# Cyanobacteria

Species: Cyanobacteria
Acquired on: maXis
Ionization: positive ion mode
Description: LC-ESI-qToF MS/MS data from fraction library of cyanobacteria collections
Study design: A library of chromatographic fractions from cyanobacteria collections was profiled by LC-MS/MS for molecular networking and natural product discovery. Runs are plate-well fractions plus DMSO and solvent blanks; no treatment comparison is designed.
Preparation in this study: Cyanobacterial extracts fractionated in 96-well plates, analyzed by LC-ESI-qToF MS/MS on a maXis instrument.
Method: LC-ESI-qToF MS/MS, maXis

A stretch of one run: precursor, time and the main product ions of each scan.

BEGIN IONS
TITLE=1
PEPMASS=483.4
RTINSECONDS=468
158.9 2
186.1 5
188.1 2
202.0 2
265.1 2
283.3 2
288.8 2
288.9 3
289.1 2
290.2 2
298.4 2
301.3 3
312.0 2
317.2 2
349.8 2
351.2 2
370.9 2
375.7 2
397.7 2
418.9 2
421.0 2
437.3 2
440.8 2
447.1 3
463.4 2
469.3 2
483.4 100
483.5 2
END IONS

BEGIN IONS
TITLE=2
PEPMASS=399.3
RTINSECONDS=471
222.9 7
262.9 9
275.5 7
299.4 8
316.2 7
316.6 8
330.9 7
333.2 8
336.5 10
340.3 7
341.1 12
345.9 9
352.9 7
392.8 7
397.3 5
397.3 9
399.3 8
399.3 100
END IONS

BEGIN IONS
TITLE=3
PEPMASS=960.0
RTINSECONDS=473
135.0 4
140.1 4
165.1 4
194.9 4
253.1 4
267.3 4
309.1 4
353.2 4
398.2 4
414.3 4
418.5 4
523.1 4
640.4 3
690.2 3
840.2 3
848.7 4
851.9 4
868.7 4
870.3 4
871.8 6
880.3 5
883.9 4
886.9 4
896.7 5
934.0 4
950.5 4
958.0 7
960.0 100
END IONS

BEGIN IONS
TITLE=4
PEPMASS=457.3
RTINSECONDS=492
97.1 7
156.1 7
200.3 7
244.6 7
370.9 7
373.3 9
374.1 7
376.3 8
377.3 6
392.9 10
413.9 7
455.3 7
457.4 100
END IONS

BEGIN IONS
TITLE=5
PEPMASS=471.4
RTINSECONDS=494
59.3 4
135.1 4
206.9 4
218.0 4
219.9 4
227.0 4
262.9 4
267.9 4
289.5 4
318.2 5
320.7 4
343.2 4
362.3 4
386.8 5
403.1 4
418.0 4
424.9 4
428.2 5
441.9 4
456.9 5
467.8 5
468.3 4
468.8 4
469.3 8
469.6 5
469.6 4
471.1 5
471.4 100
END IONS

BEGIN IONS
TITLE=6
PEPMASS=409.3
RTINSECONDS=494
121.1 32
213.2 32
222.1 35
238.9 40
252.5 29
286.9 32
299.9 44
328.2 50
341.0 42
342.9 35
350.2 31
371.2 34
401.2 40
409.3 24
409.3 100
END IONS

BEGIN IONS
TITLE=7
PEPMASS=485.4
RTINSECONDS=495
132.6 4
159.0 4
194.1 4
219.1 4
220.9 4
240.1 4
285.4 4
325.7 4
340.7 4
353.3 4
365.1 4
371.2 4
371.7 4
386.9 4
400.2 5
413.8 4
441.3 4
443.2 4
448.2 4
459.1 4
481.4 4
482.3 18
482.8 4
483.4 43
483.5 5
485.1 7
485.3 5
485.4 100
END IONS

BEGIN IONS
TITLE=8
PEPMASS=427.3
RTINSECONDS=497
91.9 6
118.8 8
126.1 9
157.1 8
169.5 10
173.1 7
193.1 8
208.2 8
214.9 8
227.0 16
288.9 6
294.9 8
297.2 8
302.2 7
307.2 7
311.3 7
315.2 8
321.2 8
344.9 11
345.2 9
353.3 10
357.1 10
381.7 9
385.1 7
385.2 6
405.2 7
421.9 8
427.3 100
END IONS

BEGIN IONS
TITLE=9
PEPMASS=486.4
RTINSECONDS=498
133.4 22
171.0 18
187.3 15
189.1 16
213.0 16
227.0 25
338.2 18
338.4 13
341.8 19
350.9 29
352.9 15
359.3 20
362.3 18
365.1 22
377.3 16
385.3 17
410.9 16
424.9 21
442.2 16
447.9 16
483.4 45
484.4 46
484.4 18
486.4 100
END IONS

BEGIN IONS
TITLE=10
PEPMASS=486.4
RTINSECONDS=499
227.0 16
243.1 15
288.9 13
303.5 18
328.6 15
336.9 16
350.9 16
368.9 18
384.0 14
419.2 15
437.2 16
480.6 16
483.4 25
484.2 18
484.4 19
486.1 15
486.4 100
END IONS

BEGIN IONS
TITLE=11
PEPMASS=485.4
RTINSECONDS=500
98.0 3
227.2 3
288.9 6
299.0 3
303.0 3
328.3 4
337.2 4
343.9 4
362.7 3
374.1 4
377.7 3
384.9 3
386.5 4
401.2 3
443.3 3
447.1 3
450.8 3
455.8 6
464.4 3
466.4 3
469.8 4
478.7 3
482.3 11
482.5 4
483.4 53
483.4 5
485.3 11
485.4 100
END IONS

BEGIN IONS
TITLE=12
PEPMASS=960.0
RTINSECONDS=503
149.1 5
157.1 6
288.9 5
339.1 6
401.3 5
435.4 7
435.9 5
462.8 5
482.4 6
498.9 6
511.3 5
549.4 6
647.7 5
649.7 6
673.3 5
690.8 6
719.2 7
806.2 7
806.8 6
821.5 7
829.0 5
872.1 6
876.8 5
898.8 6
900.4 6
956.9 6
959.7 5
960.0 100
END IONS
